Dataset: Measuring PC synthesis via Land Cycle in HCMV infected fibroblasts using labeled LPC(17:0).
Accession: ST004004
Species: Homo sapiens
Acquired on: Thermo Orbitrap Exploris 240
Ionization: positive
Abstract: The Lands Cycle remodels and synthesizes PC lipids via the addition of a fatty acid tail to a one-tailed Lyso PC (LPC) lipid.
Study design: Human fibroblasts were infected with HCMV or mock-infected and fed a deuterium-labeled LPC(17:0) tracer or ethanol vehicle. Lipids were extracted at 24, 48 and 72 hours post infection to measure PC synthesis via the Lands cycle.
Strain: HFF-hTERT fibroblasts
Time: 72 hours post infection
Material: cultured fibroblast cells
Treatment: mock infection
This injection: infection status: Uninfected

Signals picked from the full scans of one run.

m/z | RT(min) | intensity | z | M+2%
550.3523 | 6.06 | 7.6e4 | - | -
576.4177 | 6.06 | 6.9e4 | - | -
842.5901 | 6.06 | 6.8e4 | - | -
765.5812 | 6.06 | 6.8e4 | - | -
363.1569 | 6.06 | 6.0e4 | - | -
1038.6574 | 6.06 | 6.0e4 | - | -
517.3501 | 6.07 | 2.9e5 | 1 | -
760.5488 | 6.07 | 2.8e5 | - | -
596.4883 | 6.07 | 2.5e5 | 1 | -
836.5436 | 6.07 | 2.2e5 | 1 | -
405.3000 | 6.07 | 2.1e5 | - | -
773.5521 | 6.07 | 2.0e5 | - | -
495.3680 | 6.07 | 1.9e5 | 1 | -
792.5752 | 6.07 | 1.8e5 | - | -
323.2256 | 6.07 | 1.8e5 | - | -
967.6329 | 6.07 | 1.6e5 | 1 | -
607.4970 | 6.07 | 1.4e5 | - | -
421.2951 | 6.07 | 1.3e5 | - | -
425.4464 | 6.07 | 1.3e5 | - | -
429.3727 | 6.07 | 1.3e5 | - | -
278.2454 | 6.07 | 8.8e4 | - | -
912.7545 | 6.07 | 7.3e4 | - | -
465.3553 | 6.07 | 7.2e4 | - | -
484.3842 | 6.07 | 6.4e4 | - | -
376.2975 | 6.07 | 6.1e4 | - | -
321.3152 | 6.08 | 6.9e5 | 1 | -
675.6763 | 6.08 | 6.6e5 | 1 | -
303.3046 | 6.08 | 2.9e5 | - | -
329.2428 | 6.08 | 2.1e5 | - | -
383.2835 | 6.08 | 1.9e5 | - | -
397.4152 | 6.08 | 1.8e5 | - | -
738.5288 | 6.08 | 1.5e5 | 1 | -
784.5496 | 6.08 | 1.4e5 | 1 | -
614.5000 | 6.08 | 1.3e5 | - | -
721.4998 | 6.08 | 1.0e5 | - | -
341.2363 | 6.08 | 8.3e4 | - | -
842.5024 | 6.08 | 7.7e4 | - | -
629.4787 | 6.08 | 6.9e4 | - | -
296.2949 | 6.08 | 6.8e4 | - | -
427.2821 | 6.08 | 6.5e4 | - | -
254.2842 | 6.08 | 6.4e4 | - | -
1156.7383 | 6.09 | 4.1e5 | 1 | -
1178.7204 | 6.09 | 3.1e5 | - | -
884.5435 | 6.09 | 2.9e5 | - | -
743.4835 | 6.09 | 2.1e5 | 1 | -
889.4992 | 6.09 | 1.5e5 | - | -
535.3602 | 6.09 | 1.2e5 | - | -
672.4575 | 6.09 | 1.1e5 | - | -
878.7814 | 6.09 | 7.2e4 | - | -
860.5437 | 6.09 | 7.1e4 | - | -
734.5332 | 6.10 | 5.7e5 | 1 | -
523.2994 | 6.10 | 1.6e5 | 1 | -
793.4985 | 6.10 | 1.3e5 | 1 | -
492.3906 | 6.10 | 9.5e4 | - | -
778.4976 | 6.10 | 7.4e4 | - | -
673.5279 | 6.11 | 5.3e5 | 1 | -
756.5156 | 6.11 | 2.3e5 | 1 | -
788.5438 | 6.11 | 2.2e5 | 1 | -
385.3466 | 6.11 | 1.9e5 | 1 | -
818.5900 | 6.11 | 1.9e5 | - | -
778.5237 | 6.11 | 1.8e5 | - | -
799.5669 | 6.11 | 1.5e5 | - | -
841.4992 | 6.11 | 1.4e5 | - | -
625.4230 | 6.11 | 1.1e5 | - | -
282.2791 | 6.11 | 1.1e5 | - | -
911.7505 | 6.11 | 1.0e5 | - | -
426.3428 | 6.11 | 9.7e4 | - | -
765.4645 | 6.11 | 9.6e4 | - | -
367.3359 | 6.11 | 8.6e4 | - | -
471.2141 | 6.11 | 7.7e4 | - | -
695.5094 | 6.11 | 7.3e4 | - | -
838.5562 | 6.11 | 7.2e4 | - | -
603.4408 | 6.11 | 7.2e4 | - | -
719.5423 | 6.11 | 7.2e4 | - | -
1201.7154 | 6.11 | 7.1e4 | - | -
824.5439 | 6.11 | 7.0e4 | - | -
1172.7624 | 6.11 | 6.3e4 | - | -
745.5208 | 6.11 | 6.2e4 | - | -
629.5545 | 6.12 | 3.6e5 | 1 | -
632.4651 | 6.12 | 2.9e5 | 1 | -
425.3391 | 6.12 | 1.8e5 | - | -
541.4464 | 6.12 | 1.6e5 | 1 | -
585.4837 | 6.12 | 1.2e5 | - | -
645.5762 | 6.12 | 8.4e4 | - | -
814.5942 | 6.12 | 7.0e4 | - | -
536.4001 | 6.12 | 6.5e4 | - | -
716.5223 | 6.12 | 6.4e4 | - | -
690.5003 | 6.12 | 6.0e4 | - | -
1022.6621 | 6.13 | 1.7e5 | 1 | -
752.5909 | 6.13 | 1.4e5 | - | -
856.5029 | 6.13 | 1.1e5 | - | -
886.5575 | 6.13 | 1.0e5 | - | -
822.5028 | 6.13 | 9.4e4 | - | -
931.7181 | 6.13 | 9.3e4 | - | -
1044.6442 | 6.13 | 8.7e4 | 1 | -
288.9219 | 6.13 | 7.4e4 | - | -
399.1779 | 6.14 | 4.6e5 | - | -
790.5955 | 6.14 | 3.2e5 | 1 | 17
425.3626 | 6.14 | 3.1e5 | 1 | -
817.5476 | 6.14 | 2.7e5 | 1 | -
579.4022 | 6.14 | 2.2e5 | 1 | -
1167.7351 | 6.14 | 2.0e5 | 1 | 22
901.6418 | 6.14 | 1.4e5 | 1 | -
1189.7179 | 6.14 | 1.2e5 | 1 | -
704.5610 | 6.14 | 9.3e4 | - | -
557.4354 | 6.14 | 8.6e4 | - | -
631.4155 | 6.14 | 8.2e4 | - | -
425.3773 | 6.14 | 7.5e4 | - | -
741.5516 | 6.14 | 6.4e4 | - | -
877.4817 | 6.14 | 6.2e4 | - | -
628.5510 | 6.15 | 8.9e5 | - | -
600.5198 | 6.15 | 6.6e5 | 1 | -
719.5696 | 6.15 | 4.8e5 | 1 | 13
688.4913 | 6.15 | 3.0e5 | 1 | -
1243.7525 | 6.15 | 1.8e5 | 1 | -
640.5511 | 6.15 | 1.4e5 | - | -
1265.7345 | 6.15 | 1.4e5 | 1 | -
848.6374 | 6.15 | 1.2e5 | 1 | -
859.4691 | 6.15 | 1.1e5 | 1 | -
548.4648 | 6.15 | 9.3e4 | 1 | -
656.4260 | 6.15 | 6.3e4 | - | -
658.4807 | 6.15 | 6.0e4 | - | -
764.5442 | 6.16 | 9.0e5 | 1 | 15
700.4915 | 6.16 | 5.0e5 | 1 | -
311.2581 | 6.16 | 2.9e5 | 1 | -
729.5064 | 6.16 | 1.9e5 | 1 | -
649.5281 | 6.16 | 1.3e5 | 1 | -
874.5440 | 6.16 | 1.2e5 | 1 | -
785.4651 | 6.16 | 1.0e5 | - | -
998.6619 | 6.16 | 9.3e4 | - | -
561.4842 | 6.16 | 9.1e4 | - | -
612.5557 | 6.16 | 8.2e4 | - | -
844.6059 | 6.16 | 8.0e4 | - | -
819.5938 | 6.16 | 8.0e4 | - | -
843.5002 | 6.16 | 7.6e4 | - | -
399.2637 | 6.16 | 7.1e4 | - | -
733.5210 | 6.16 | 7.0e4 | - | -
969.7932 | 6.16 | 7.0e4 | - | -
891.5142 | 6.16 | 6.8e4 | - | -
853.4520 | 6.16 | 6.4e4 | - | -
747.5152 | 6.17 | 5.4e5 | 1 | 14
661.5279 | 6.17 | 4.0e5 | 1 | -
791.4811 | 6.17 | 3.9e5 | 1 | -
812.5430 | 6.17 | 3.7e5 | 1 | -
508.4722 | 6.17 | 3.1e5 | 1 | -
489.3129 | 6.17 | 2.8e5 | - | -
634.4443 | 6.17 | 2.0e5 | 1 | -
786.5643 | 6.17 | 1.5e5 | 1 | -
855.4996 | 6.17 | 1.5e5 | - | -
699.4765 | 6.17 | 1.5e5 | - | -
691.5382 | 6.17 | 1.4e5 | - | -
627.6035 | 6.17 | 1.1e5 | 1 | -
779.5267 | 6.17 | 9.5e4 | - | -
590.4333 | 6.17 | 8.3e4 | - | -
834.5937 | 6.17 | 7.9e4 | - | -
780.5176 | 6.17 | 6.6e4 | - | -
706.4653 | 6.17 | 6.4e4 | 1 | -
371.1013 | 6.18 | 9.4e5 | 1 | 17
355.0699 | 6.18 | 5.2e5 | 1 | 17
285.0095 | 6.18 | 1.5e5 | - | -
367.3765 | 6.18 | 9.7e4 | - | -
839.4806 | 6.18 | 8.9e4 | - | -
299.0253 | 6.18 | 7.3e4 | - | -
879.4985 | 6.18 | 7.1e4 | 1 | -
887.6935 | 6.18 | 7.0e4 | - | -
856.5754 | 6.18 | 6.6e4 | - | -
797.5515 | 6.18 | 6.5e4 | - | -
268.9784 | 6.19 | 8.6e4 | - | -
766.4623 | 6.19 | 7.5e4 | - | -
708.5182 | 6.20 | 1.4e5 | 1 | -
1010.6622 | 6.20 | 1.4e5 | 1 | -
497.3816 | 6.20 | 7.5e4 | - | -
1244.7844 | 6.21 | 4.2e5 | 1 | -
698.4735 | 6.21 | 3.5e5 | - | -
273.0910 | 6.21 | 2.0e5 | - | -
708.5616 | 6.21 | 2.0e5 | 1 | -
934.6399 | 6.21 | 1.9e5 | 1 | 22
1032.6442 | 6.21 | 8.9e4 | - | -
732.4811 | 6.21 | 7.2e4 | - | -
514.3866 | 6.21 | 7.0e4 | - | -
692.5430 | 6.21 | 6.6e4 | - | -
706.5386 | 6.21 | 6.4e4 | - | -
1275.7383 | 6.22 | 1.3e5 | 1 | -
1293.7471 | 6.22 | 1.2e5 | 1 | -
779.5961 | 6.22 | 1.0e5 | - | -
552.4986 | 6.22 | 6.7e4 | - | -
679.5985 | 6.23 | 1.8e5 | - | -
573.4888 | 6.23 | 1.7e5 | 1 | -
507.4237 | 6.23 | 1.3e5 | - | -
751.5096 | 6.23 | 6.2e4 | - | -
592.4913 | 6.23 | 6.2e4 | - | -
660.4600 | 6.24 | 5.3e5 | 1 | -
865.4963 | 6.24 | 2.9e5 | 1 | -
385.2739 | 6.24 | 1.9e5 | - | -
850.2512 | 6.24 | 1.8e5 | 1 | 69
531.3655 | 6.24 | 1.4e5 | 1 | -
933.4849 | 6.24 | 7.7e4 | - | -
725.5518 | 6.24 | 7.1e4 | - | -
821.5328 | 6.25 | 4.3e5 | 1 | -
850.5443 | 6.25 | 1.9e5 | 1 | -
226.2530 | 6.25 | 1.3e5 | - | -
524.4440 | 6.25 | 9.2e4 | - | -
528.4102 | 6.25 | 8.3e4 | - | -
806.5293 | 6.25 | 6.9e4 | - | -
463.3781 | 6.25 | 6.1e4 | - | -
843.5150 | 6.27 | 9.4e5 | 1 | -
441.2976 | 6.27 | 8.3e5 | 1 | -
664.4914 | 6.27 | 7.9e5 | 1 | 10
549.4876 | 6.27 | 6.9e5 | 1 | 8
826.5439 | 6.27 | 5.7e5 | 1 | 16
762.5645 | 6.27 | 5.1e5 | - | -
506.4202 | 6.27 | 4.5e5 | - | -
809.5172 | 6.27 | 3.6e5 | 1 | -
817.4978 | 6.27 | 2.6e5 | 1 | -
814.5593 | 6.27 | 2.5e5 | - | -
610.5041 | 6.27 | 1.9e5 | 1 | -
682.4419 | 6.27 | 1.7e5 | 1 | -
853.4815 | 6.27 | 1.6e5 | 1 | -
862.5587 | 6.27 | 9.4e4 | 1 | 68
820.5172 | 6.27 | 9.1e4 | - | -
620.4665 | 6.27 | 8.9e4 | 1 | -
478.4106 | 6.27 | 7.8e4 | - | -
445.3054 | 6.27 | 7.6e4 | - | -
448.2693 | 6.27 | 7.3e4 | - | -
463.3530 | 6.27 | 7.0e4 | - | -
435.3104 | 6.27 | 6.9e4 | - | -
790.5597 | 6.28 | 9.1e5 | 1 | -
724.4891 | 6.28 | 6.6e5 | - | -
831.4993 | 6.28 | 5.7e5 | 1 | 19
721.5856 | 6.28 | 2.0e5 | 1 | -
509.3837 | 6.28 | 1.6e5 | - | -
566.4542 | 6.28 | 1.4e5 | 1 | -
724.5472 | 6.28 | 1.2e5 | - | -
508.3692 | 6.28 | 1.1e5 | - | -
384.2433 | 6.28 | 1.1e5 | - | -
922.6531 | 6.28 | 1.0e5 | - | -
888.5610 | 6.28 | 7.2e4 | - | -
386.2772 | 6.28 | 6.5e4 | - | -
860.6081 | 6.28 | 6.5e4 | - | -
739.5358 | 6.28 | 6.1e4 | - | -
795.5148 | 6.29 | 7.7e5 | 1 | -
1062.6546 | 6.29 | 5.0e5 | 1 | 20
717.5540 | 6.29 | 4.3e5 | 1 | -
773.5300 | 6.29 | 3.5e5 | 1 | 23
885.4833 | 6.29 | 6.3e4 | - | -
803.5228 | 6.30 | 2.3e5 | - | -
337.2737 | 6.30 | 1.7e5 | - | -
566.4181 | 6.30 | 1.5e5 | - | -
1181.7510 | 6.31 | 8.0e5 | 1 | 22
722.5331 | 6.31 | 5.3e5 | - | -
1203.7330 | 6.31 | 4.0e5 | 1 | 29
507.3655 | 6.31 | 3.1e5 | - | -
341.2686 | 6.31 | 2.7e5 | 1 | -
549.3759 | 6.31 | 1.1e5 | - | -
628.5150 | 6.31 | 1.1e5 | - | -
275.1641 | 6.31 | 9.9e4 | - | -
923.6557 | 6.31 | 7.6e4 | - | -
867.5095 | 6.31 | 7.6e4 | - | -
419.2429 | 6.31 | 7.2e4 | - | -
716.2291 | 6.31 | 7.1e4 | - | -
800.5799 | 6.32 | 7.4e5 | 1 | -
725.4923 | 6.32 | 2.6e5 | - | -
783.5144 | 6.32 | 1.9e5 | - | -
778.5589 | 6.32 | 1.5e5 | 1 | -
797.5236 | 6.32 | 1.2e5 | - | -
681.5259 | 6.32 | 1.1e5 | - | -
761.5310 | 6.32 | 1.0e5 | - | -
687.5436 | 6.32 | 8.9e4 | - | -
522.4878 | 6.32 | 8.2e4 | - | -
942.4703 | 6.32 | 6.3e4 | - | -
721.6450 | 6.33 | 3.9e5 | 1 | -
873.4827 | 6.33 | 1.6e5 | 1 | -
815.5624 | 6.33 | 1.5e5 | - | -
947.4845 | 6.33 | 1.4e5 | - | -
762.5348 | 6.33 | 8.8e4 | - | -
636.4959 | 6.33 | 8.7e4 | - | -
648.4598 | 6.33 | 8.5e4 | - | -
490.2286 | 6.33 | 7.0e4 | - | -
693.5543 | 6.33 | 6.4e4 | - | -
1253.7636 | 6.33 | 6.3e4 | - | -
879.4970 | 6.34 | 6.8e5 | 1 | -
905.5160 | 6.34 | 2.9e5 | - | -
845.5259 | 6.34 | 2.5e5 | - | -
936.6534 | 6.34 | 2.3e5 | 1 | -
623.5033 | 6.34 | 1.5e5 | - | -
1230.7728 | 6.34 | 1.2e5 | - | -
720.5521 | 6.34 | 8.6e4 | - | -
745.4977 | 6.34 | 7.5e4 | - | -
900.5596 | 6.35 | 4.3e5 | 1 | -
903.4968 | 6.35 | 1.7e5 | 1 | -
850.6181 | 6.35 | 8.8e4 | - | -
1246.7979 | 6.35 | 7.4e4 | - | -
881.5149 | 6.36 | 6.6e5 | 1 | -
840.5725 | 6.36 | 3.8e5 | 1 | 26
765.5127 | 6.36 | 2.0e5 | 1 | 32
268.2998 | 6.36 | 1.8e5 | - | -
747.5381 | 6.36 | 1.3e5 | - | -
755.5224 | 6.36 | 1.3e5 | - | -
663.5436 | 6.36 | 1.1e5 | - | -
492.4265 | 6.36 | 9.8e4 | - | -
799.6404 | 6.36 | 8.9e4 | - | -
1009.4551 | 6.36 | 7.1e4 | - | -
824.5471 | 6.36 | 6.5e4 | - | -
864.5758 | 6.37 | 2.7e5 | 1 | -
572.4885 | 6.37 | 2.7e5 | - | -
592.4702 | 6.37 | 1.8e5 | - | -
544.4569 | 6.37 | 1.4e5 | - | -
701.5399 | 6.37 | 1.2e5 | - | -
672.5412 | 6.37 | 1.2e5 | - | -
694.5214 | 6.37 | 1.2e5 | - | -
759.4960 | 6.37 | 1.1e5 | - | -
801.6480 | 6.37 | 1.0e5 | 1 | -
550.3526 | 6.37 | 8.5e4 | - | -
591.4593 | 6.37 | 8.4e4 | - | -
960.6532 | 6.37 | 8.2e4 | - | -
874.6535 | 6.37 | 7.9e4 | - | -
788.6132 | 6.37 | 6.9e4 | - | -
648.4966 | 6.37 | 6.5e4 | - | -
531.4616 | 6.37 | 6.3e4 | - | -
488.3006 | 6.37 | 5.9e4 | - | -
599.5035 | 6.38 | 5.1e5 | 1 | -
1072.6571 | 6.38 | 4.8e5 | 1 | 31
1090.6678 | 6.38 | 4.7e5 | 1 | 29
1041.7054 | 6.38 | 3.4e5 | 1 | -
1114.6457 | 6.38 | 2.1e5 | 1 | -
705.5539 | 6.38 | 1.9e5 | - | -
788.5796 | 6.38 | 1.7e5 | - | -
1125.7983 | 6.38 | 1.6e5 | 1 | -
796.5479 | 6.38 | 1.6e5 | - | -
1071.6593 | 6.38 | 1.4e5 | - | -
1068.6859 | 6.38 | 1.4e5 | - | -
1108.6308 | 6.38 | 1.2e5 | - | -
520.5090 | 6.38 | 1.0e5 | - | -
1089.6701 | 6.38 | 9.9e4 | - | -
484.3844 | 6.38 | 7.9e4 | - | -
469.2193 | 6.38 | 7.4e4 | - | -
498.3998 | 6.38 | 6.8e4 | - | -
503.3558 | 6.38 | 6.5e4 | - | -
766.5599 | 6.39 | 6.6e5 | 1 | -
608.4652 | 6.39 | 4.3e5 | 1 | -
749.5312 | 6.39 | 3.6e5 | 1 | -
313.2738 | 6.39 | 2.9e5 | - | -
489.2247 | 6.39 | 2.4e5 | - | -
1006.6661 | 6.39 | 2.1e5 | 1 | -
1062.6343 | 6.39 | 1.8e5 | - | -
850.6526 | 6.39 | 1.2e5 | - | -
735.5729 | 6.39 | 9.1e4 | - | -
610.4103 | 6.39 | 8.7e4 | - | -
1134.6746 | 6.39 | 6.9e4 | - | -
771.5139 | 6.40 | 6.8e5 | 1 | -
793.4971 | 6.40 | 1.7e5 | - | -
732.5238 | 6.40 | 9.3e4 | - | -
373.3677 | 6.40 | 8.4e4 | - | -
816.6071 | 6.40 | 7.2e4 | - | -
395.3498 | 6.41 | 1.4e5 | - | -
563.5035 | 6.41 | 9.7e4 | - | -
425.1740 | 6.41 | 6.2e4 | - | -
931.5310 | 6.42 | 3.9e5 | 1 | -
816.5748 | 6.42 | 3.8e5 | 1 | -
878.6195 | 6.42 | 3.2e5 | 1 | -
636.4598 | 6.42 | 2.6e5 | 1 | -
900.6018 | 6.42 | 1.7e5 | 1 | -
649.5190 | 6.42 | 1.6e5 | 1 | -
710.4751 | 6.42 | 1.1e5 | - | -
869.5238 | 6.42 | 1.1e5 | - | -
823.5385 | 6.42 | 9.8e4 | - | -
954.5160 | 6.42 | 6.1e4 | - | -
926.5749 | 6.43 | 7.1e5 | 1 | -
686.4755 | 6.43 | 2.9e5 | - | -
1042.6877 | 6.43 | 1.5e5 | 1 | -
781.5413 | 6.43 | 1.2e5 | - | -
425.3391 | 6.43 | 1.1e5 | - | -
453.3835 | 6.43 | 1.1e5 | - | -
634.4806 | 6.44 | 8.4e5 | 1 | 11
434.3346 | 6.44 | 4.6e5 | 1 | -
535.4549 | 6.44 | 3.2e5 | 1 | -
604.5414 | 6.44 | 2.2e5 | 1 | -
674.4759 | 6.44 | 1.9e5 | - | -
764.5450 | 6.44 | 1.5e5 | - | -
997.5002 | 6.44 | 1.2e5 | 1 | -
707.5422 | 6.44 | 8.7e4 | - | -
658.4419 | 6.44 | 8.2e4 | - | -
620.5102 | 6.44 | 8.0e4 | - | -
251.1642 | 6.44 | 7.8e4 | - | -
603.4407 | 6.44 | 6.5e4 | - | -
991.4831 | 6.44 | 6.0e4 | - | -
929.5124 | 6.45 | 5.3e5 | 1 | -
986.6690 | 6.45 | 1.9e5 | 1 | -
778.4604 | 6.45 | 1.4e5 | - | -
924.5025 | 6.45 | 9.1e4 | - | -
876.6327 | 6.45 | 7.7e4 | - | -
626.2336 | 6.46 | 8.8e4 | - | -
738.5638 | 6.48 | 2.0e5 | 1 | -
534.4516 | 6.49 | 8.5e5 | - | -
819.5127 | 6.49 | 7.0e5 | - | -
273.0910 | 6.49 | 7.0e5 | 1 | -
756.4790 | 6.49 | 4.9e5 | - | -
415.3782 | 6.49 | 3.3e5 | 1 | -
455.3131 | 6.49 | 3.1e5 | 1 | -
397.3677 | 6.49 | 3.0e5 | - | -
